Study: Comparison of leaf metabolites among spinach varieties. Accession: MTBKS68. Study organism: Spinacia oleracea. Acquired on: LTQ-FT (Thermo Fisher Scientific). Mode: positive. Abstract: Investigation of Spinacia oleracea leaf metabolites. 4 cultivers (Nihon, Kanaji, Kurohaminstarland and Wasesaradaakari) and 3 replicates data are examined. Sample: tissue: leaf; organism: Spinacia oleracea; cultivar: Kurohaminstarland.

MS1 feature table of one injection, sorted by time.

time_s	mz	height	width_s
838	142.097	9.8e3	17
838	1120.726	7.9e3	99
838	195.087	6.7e3	27
838	207.159	4.8e3	44
840	377.041	3.3e4	18
840	224.185	1.5e4	24
840	166.086	6.3e3	11
845	294.264	9.8e3	28
845	380.023	5.9e3	116
847	198.111	3.7e4	8
847	551.351	8.6e3	53
847	810.432	8.5e3	31
847	1103.699	7.9e3	15
847	405.459	5.1e3	47
849	394.320	6.6e3	22
850	249.206	1.4e4	11
850	812.418	7.7e3	18
850	607.263	6.7e3	41
850	1140.650	6.2e3	23
850	376.045	4.1e3	16
854	377.041	3.1e4	35
854	236.184	2.3e4	49
854	224.185	1.2e4	12
854	294.264	1.0e4	24
859	664.201	2.4e4	7
859	142.097	9.9e3	29
859	818.410	8.7e3	16
859	810.934	7.1e3	22
861	382.029	7.7e3	41
863	797.072	2.2e4	8
863	796.821	1.4e4	8
863	143.118	6.1e3	50
865	637.658	3.7e4	8
865	638.260	3.4e4	8
865	638.460	2.4e4	8
866	266.232	3.8e4	27
866	304.640	7.6e3	40
866	188.020	6.0e3	8
873	1495.695	2.5e4	8
873	664.202	1.8e4	10
873	609.261	1.2e4	102
873	811.381	1.1e4	34
873	378.042	8.8e3	31
874	166.087	3.2e4	10
874	611.286	2.1e4	375
874	394.318	9.4e3	17
874	188.019	8.5e3	59
878	304.640	9.3e3	8
878	143.118	7.4e3	10
880	651.251	3.9e4	10
880	651.851	2.1e4	10
880	433.127	7.3e3	10
882	266.232	4.2e4	10
882	651.651	3.1e4	8
882	651.050	2.9e4	10
882	541.281	1.4e4	18
882	294.264	1.3e4	85
884	810.399	1.7e4	30
884	188.019	6.7e3	36
886	224.185	1.4e4	43
888	236.184	2.4e4	25
888	469.353	1.8e4	44
888	810.879	1.6e4	333
888	378.026	1.2e4	231
888	142.097	9.7e3	11
888	553.260	8.5e3	30
890	379.038	2.5e4	74
892	415.197	1.2e4	16
892	810.447	5.0e3	32
894	198.185	1.3e4	25
894	142.097	8.8e3	22
894	1140.655	5.8e3	15
897	637.043	2.1e4	9
897	376.042	1.5e4	127
897	1495.696	1.0e4	51
897	539.629	7.8e3	32
899	553.595	6.8e3	36
899	376.045	5.6e3	38
899	405.208	5.0e3	51
901	1118.720	3.1e4	148
901	249.206	1.5e4	26
901	381.035	1.3e4	79
905	198.185	9.1e3	15
907	324.207	9.8e3	23
910	249.206	1.5e4	17
912	746.234	3.3e4	9
912	729.208	2.0e4	9
912	612.227	1.4e4	11
912	391.284	1.4e4	51
912	810.933	6.0e3	20
912	189.017	4.3e3	29
914	381.035	1.0e4	8
916	1119.723	2.1e4	291
916	198.185	1.2e4	25
916	142.097	1.1e4	13
918	236.184	2.3e4	38
918	485.213	1.1e4	12
918	188.020	7.0e3	13
918	1139.648	6.6e3	89
918	609.299	5.6e3	27
